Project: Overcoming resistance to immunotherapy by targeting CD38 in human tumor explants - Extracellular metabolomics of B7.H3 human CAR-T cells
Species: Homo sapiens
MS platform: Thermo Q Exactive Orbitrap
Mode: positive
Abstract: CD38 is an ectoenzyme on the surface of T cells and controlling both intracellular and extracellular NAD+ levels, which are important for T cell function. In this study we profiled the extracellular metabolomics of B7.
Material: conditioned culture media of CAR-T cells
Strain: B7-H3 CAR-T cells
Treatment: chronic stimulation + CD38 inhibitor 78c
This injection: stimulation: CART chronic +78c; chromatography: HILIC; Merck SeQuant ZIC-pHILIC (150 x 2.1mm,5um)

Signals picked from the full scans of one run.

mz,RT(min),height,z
121.088,7.41,5.3e5,-
75.076,7.42,3.3e6,-
160.035,7.42,1.1e6,-
230.085,7.42,5.1e5,-
354.202,7.42,4.8e5,-
220.093,7.42,4.2e5,-
114.067,7.44,2.6e6,-
309.127,7.44,2.3e6,-
160.097,7.44,7.0e5,-
116.080,7.46,1.5e6,-
231.134,7.46,8.1e5,-
117.078,7.46,5.5e5,-
116.207,7.48,5.5e5,-
275.087,7.50,1.1e6,-
279.059,7.50,3.8e5,-
211.106,7.50,3.8e5,-
184.133,7.50,3.6e5,-
104.071,7.52,2.3e6,-
378.140,7.52,1.4e6,1
126.092,7.52,5.3e5,-
125.090,7.52,3.7e5,-
191.111,7.52,3.5e5,-
203.103,7.54,1.3e6,-
184.061,7.54,9.6e5,-
257.077,7.54,9.2e5,-
304.103,7.54,8.3e5,-
269.075,7.54,5.8e5,-
130.068,7.56,2.0e6,-
257.125,7.56,1.3e6,-
228.098,7.56,7.7e5,-
175.072,7.56,6.4e5,-
246.069,7.56,6.1e5,-
184.072,7.56,5.8e5,-
113.035,7.56,5.1e5,-
226.045,7.58,1.3e6,-
218.102,7.58,7.0e5,-
277.089,7.58,4.6e5,-
211.072,7.58,4.0e5,-
183.078,7.60,1.7e6,-
285.058,7.60,9.8e5,-
136.081,7.60,8.7e5,-
164.071,7.60,8.4e5,-
104.071,7.62,3.7e6,-
83.060,7.62,3.7e6,1
150.076,7.62,1.8e6,-
91.054,7.62,1.3e6,-
223.108,7.62,1.2e6,-
187.144,7.62,7.2e5,-
598.116,7.62,6.5e5,-
142.086,7.62,5.3e5,-
126.066,7.62,3.8e5,-
191.105,7.63,2.6e6,-
127.076,7.63,1.9e6,-
137.060,7.63,1.7e6,-
126.103,7.63,1.5e6,-
366.116,7.63,1.3e6,-
206.081,7.63,1.1e6,-
107.049,7.63,8.9e5,-
103.054,7.63,7.7e5,-
144.096,7.63,6.3e5,-
242.150,7.63,4.7e5,-
109.065,7.63,3.7e5,-
140.082,7.63,3.6e5,-
207.124,7.63,3.5e5,-
77.039,7.63,3.5e5,-
182.073,7.65,3.2e6,-
156.074,7.65,1.3e6,-
182.015,7.65,8.5e5,-
182.068,7.65,7.4e5,-
381.137,7.65,6.0e5,-
286.104,7.65,5.2e5,-
416.095,7.65,4.9e5,-
613.085,7.65,4.4e5,-
289.073,7.65,4.1e5,-
260.059,7.65,3.7e5,-
281.113,7.65,3.6e5,-
444.151,7.67,2.3e6,1
597.113,7.67,2.3e6,-
182.071,7.67,1.8e6,-
212.103,7.67,1.4e6,-
115.039,7.67,1.4e6,-
171.090,7.67,1.2e6,-
136.082,7.67,9.0e5,-
95.049,7.67,7.5e5,-
169.061,7.67,5.9e5,-
154.050,7.67,5.7e5,-
160.076,7.67,5.3e5,-
599.109,7.67,3.7e5,-
144.138,7.67,3.6e5,-
197.045,7.67,3.6e5,-
171.077,7.69,3.0e6,1
172.133,7.69,2.2e6,-
160.108,7.69,4.0e5,-
129.092,7.69,3.6e5,-
202.119,7.71,1.4e6,-
100.076,7.71,1.3e6,-
228.196,7.71,9.4e5,-
153.066,7.71,8.9e5,-
367.050,7.71,7.3e5,-
146.981,7.71,5.4e5,-
109.101,7.71,4.6e5,-
300.134,7.71,3.9e5,-
131.163,7.71,3.5e5,-
123.041,7.73,1.9e6,-
90.055,7.73,1.5e6,-
144.982,7.73,8.8e5,-
420.213,7.73,5.2e5,-
137.071,7.73,4.7e5,-
146.154,7.75,3.5e5,-
149.024,7.77,8.3e5,-
251.988,7.79,4.9e5,-
230.066,7.79,3.7e5,-
161.092,7.81,3.1e6,1
162.105,7.81,2.7e6,-
162.122,7.81,1.1e6,-
138.055,7.81,6.3e5,-
162.101,7.81,6.1e5,-
247.129,7.81,6.1e5,-
212.104,7.81,4.3e5,-
187.072,7.83,2.1e6,-
236.014,7.83,1.8e6,-
156.077,7.83,1.2e6,-
291.119,7.83,8.6e5,-
308.114,7.83,5.0e5,-
236.077,7.83,3.7e5,-
163.110,7.85,1.5e6,-
102.091,7.85,6.2e5,-
206.045,7.85,5.3e5,-
204.160,7.85,5.1e5,-
103.039,7.85,3.7e5,-
154.057,7.85,3.4e5,-
229.093,7.87,8.8e5,-
268.093,7.87,4.5e5,-
211.021,7.87,3.7e5,-
162.106,7.88,3.1e6,-
141.066,7.88,1.2e6,-
259.140,7.88,1.1e6,-
350.162,7.88,8.0e5,-
251.075,7.88,7.9e5,-
198.076,7.88,7.7e5,-
212.067,7.88,5.2e5,-
320.074,7.90,1.2e6,-
206.103,7.90,7.9e5,-
239.114,7.90,4.3e5,-
356.088,7.90,4.2e5,-
215.066,7.92,1.6e6,-
162.118,7.92,1.6e6,-
726.336,7.92,4.0e5,-
89.035,7.94,9.4e5,-
717.823,7.94,7.0e5,2
451.173,7.94,6.4e5,-
488.179,7.94,5.0e5,-
379.122,7.94,4.5e5,-
194.118,7.96,1.0e6,-
307.026,7.96,7.3e5,-
270.145,7.96,4.0e5,-
155.082,7.98,1.7e6,-
550.195,7.98,1.3e6,1
202.071,7.98,1.2e6,-
250.051,7.98,7.8e5,-
244.079,7.98,7.5e5,-
277.089,7.98,6.7e5,-
595.126,7.98,6.3e5,-
204.056,7.98,5.7e5,-
163.060,7.98,5.1e5,-
257.150,7.98,4.1e5,-
312.111,7.98,3.7e5,-
204.087,8.00,3.0e6,-
579.152,8.00,2.2e6,1
495.076,8.00,1.3e6,1
273.108,8.00,1.3e6,-
155.043,8.00,1.2e6,-
578.156,8.00,1.2e6,-
413.084,8.00,1.0e6,1
403.230,8.00,8.5e5,-
172.116,8.00,6.5e5,-
394.084,8.00,6.4e5,-
175.098,8.00,6.0e5,-
166.071,8.00,5.9e5,-
294.155,8.00,5.5e5,-
297.078,8.00,4.2e5,-
261.121,8.00,4.2e5,-
218.114,8.00,4.1e5,-
191.103,8.00,4.1e5,-
115.087,8.00,4.0e5,-
198.097,8.00,4.0e5,-
260.124,8.00,3.7e5,-
573.054,8.00,3.5e5,-
406.080,8.02,1.7e6,-
85.028,8.02,1.6e6,-
127.039,8.02,1.6e6,-
601.135,8.02,4.0e5,-
145.050,8.04,2.1e6,1
156.102,8.04,1.3e6,-
469.080,8.04,6.6e5,-
494.080,8.04,6.1e5,-
392.167,8.04,4.6e5,-
173.103,8.04,4.2e5,-
164.092,8.04,3.8e5,-
278.087,8.04,3.4e5,-
147.022,8.06,3.6e6,-
185.092,8.06,2.1e6,-
197.090,8.06,1.7e6,-
243.098,8.06,1.7e6,1
176.105,8.06,1.4e6,-
129.102,8.06,1.2e6,-
302.071,8.06,1.1e6,-
368.136,8.06,1.0e6,-
362.086,8.06,9.1e5,-
157.097,8.06,7.9e5,-
216.098,8.06,7.7e5,-
195.038,8.06,7.2e5,-
262.129,8.06,6.5e5,-
207.098,8.06,6.3e5,-
489.124,8.06,5.8e5,-
574.196,8.06,4.9e5,-
97.029,8.06,4.7e5,-
258.098,8.06,4.5e5,-
462.153,8.06,4.4e5,-
365.174,8.06,4.4e5,-
212.104,8.06,4.3e5,-
376.102,8.06,4.1e5,-
197.056,8.06,4.0e5,-
281.030,8.06,3.8e5,-
358.125,8.06,3.5e5,-
287.081,8.08,2.2e6,1
258.108,8.08,1.9e6,-
310.113,8.08,1.5e6,-
472.184,8.08,1.5e6,1
490.121,8.08,9.9e5,-
382.151,8.08,5.7e5,-
449.127,8.08,5.6e5,-
192.102,8.08,5.5e5,-
255.098,8.08,5.0e5,-
232.093,8.08,4.9e5,-
305.146,8.08,4.9e5,-
471.188,8.08,4.7e5,-
190.071,8.08,4.0e5,-
153.041,8.08,3.7e5,-
332.096,8.10,1.6e6,1
175.102,8.10,1.1e6,-
155.045,8.10,5.0e5,-
302.135,8.13,2.7e6,1
385.129,8.13,2.7e6,-
106.086,8.13,1.4e6,-
246.108,8.13,1.1e6,-
284.135,8.13,9.3e5,-
84.081,8.13,7.1e5,-
188.092,8.13,7.1e5,-
380.048,8.13,4.6e5,-
240.108,8.13,4.1e5,-
225.098,8.13,3.7e5,-
248.124,8.13,3.7e5,-
83.060,8.15,3.7e6,1
392.193,8.15,3.2e6,1
329.062,8.15,2.0e6,-
349.052,8.15,1.8e6,1
222.043,8.15,1.1e6,-
950.601,8.15,1.1e6,-
318.130,8.15,7.6e5,-
203.139,8.15,7.0e5,-
310.065,8.15,4.1e5,-
260.070,8.17,9.5e5,-
241.130,8.19,2.4e6,-
231.098,8.19,2.3e6,-
951.045,8.19,1.8e6,-
951.266,8.19,1.3e6,-
950.488,8.19,7.4e5,-
167.053,8.19,7.0e5,-
205.082,8.19,6.2e5,-
341.084,8.19,4.7e5,-
855.839,8.19,3.4e5,-
310.096,8.21,2.0e6,1
190.108,8.21,1.9e6,-
159.077,8.21,1.3e6,-
222.097,8.21,9.9e5,-
244.064,8.21,9.8e5,-
158.093,8.21,9.3e5,-
166.045,8.21,9.0e5,-
164.067,8.21,8.6e5,-
300.645,8.21,7.1e5,-
296.073,8.21,4.6e5,-
386.133,8.21,3.6e5,-
176.038,8.21,3.5e5,-
950.934,8.23,2.3e6,-
261.108,8.23,2.1e6,-
198.089,8.23,2.0e6,-
292.085,8.23,1.3e6,-
173.092,8.23,1.2e6,-
333.019,8.23,6.5e5,-
261.054,8.23,5.9e5,-
140.071,8.23,3.7e5,-
950.823,8.25,1.9e6,-
950.711,8.25,1.7e6,-
855.739,8.27,4.2e5,-
283.140,8.29,3.0e6,1
232.082,8.29,2.3e6,1
167.053,8.29,1.6e6,-
142.074,8.29,1.5e6,-
330.059,8.29,1.5e6,-
951.156,8.29,1.2e6,-
166.059,8.29,1.1e6,-
245.113,8.29,8.3e5,-
166.063,8.29,6.5e5,-
245.077,8.29,6.5e5,-
313.032,8.29,5.3e5,-
239.074,8.29,4.5e5,-
74.024,8.31,2.2e6,-
231.145,8.31,2.2e6,-
243.109,8.31,8.0e5,-
414.103,8.31,4.2e5,-
242.066,8.33,1.8e6,1
75.026,8.33,1.6e6,-
204.009,8.33,9.4e5,-
331.099,8.33,3.8e5,-
377.141,8.33,3.5e5,-
238.071,8.34,3.1e6,-
114.066,8.34,3.1e6,-
226.071,8.34,1.2e6,-
951.379,8.34,9.1e5,-
148.043,8.34,8.0e5,-
255.134,8.34,6.4e5,-
154.044,8.34,6.2e5,-
168.139,8.34,5.3e5,-
457.149,8.34,4.9e5,-
128.107,8.34,4.8e5,-
354.103,8.34,4.2e5,-
158.056,8.34,4.1e5,-
178.123,8.34,4.0e5,-
233.028,8.34,3.4e5,-
291.640,8.36,3.0e6,2
287.060,8.36,2.7e6,-
251.039,8.36,7.3e5,-
387.020,8.36,6.7e5,-
382.064,8.36,5.8e5,-
202.180,8.36,5.8e5,-
390.178,8.36,4.6e5,-
166.110,8.36,4.4e5,-
855.939,8.36,4.1e5,-
386.102,8.36,3.6e5,-
246.082,8.36,3.4e5,-
309.042,8.38,3.0e6,-
391.183,8.38,1.1e6,-
373.151,8.38,1.1e6,-
440.218,8.38,7.4e5,-
494.152,8.38,6.1e5,-
296.098,8.38,5.4e5,-
951.489,8.38,4.2e5,-
498.111,8.38,3.6e5,-
304.087,8.40,3.2e6,-
395.133,8.40,1.8e6,1
440.157,8.40,1.4e6,1
303.090,8.40,8.2e5,-
499.108,8.40,7.3e5,-
308.046,8.40,6.9e5,-
285.072,8.40,5.7e5,-
394.137,8.40,5.4e5,-
188.103,8.40,4.7e5,-
279.119,8.42,1.3e6,-
225.048,8.42,9.8e5,-
158.154,8.42,8.2e5,-
408.061,8.42,7.5e5,-
286.064,8.42,7.4e5,-
152.048,8.42,6.5e5,-
230.127,8.42,6.0e5,-
257.124,8.42,4.3e5,-
218.077,8.42,4.3e5,-
211.108,8.42,3.8e5,-
384.167,8.42,3.7e5,-
334.140,8.42,3.6e5,-
125.038,8.42,3.5e5,-
218.114,8.44,3.7e5,-
137.035,8.46,1.1e6,-
247.058,8.46,8.8e5,-
402.079,8.46,5.4e5,-
287.081,8.46,4.5e5,-
276.144,8.48,2.4e6,-
167.045,8.48,1.9e6,-
112.087,8.48,1.1e6,-
130.098,8.48,9.1e5,-
169.061,8.48,7.7e5,-
196.061,8.48,6.8e5,-
190.119,8.48,4.4e5,-
199.083,8.48,4.4e5,-
227.066,8.48,4.2e5,-
200.103,8.48,4.0e5,-
221.113,8.48,3.6e5,-
182.033,8.48,3.6e5,-
256.093,8.50,2.9e6,1
129.066,8.50,2.1e6,-
160.061,8.50,2.1e6,-
258.110,8.50,1.4e6,-
212.103,8.50,8.0e5,-
175.085,8.50,7.6e5,-
248.137,8.50,6.3e5,-
184.108,8.50,4.7e5,-
360.086,8.50,4.2e5,-
222.097,8.52,2.4e6,-
336.068,8.52,1.8e6,-
344.135,8.52,1.3e6,-
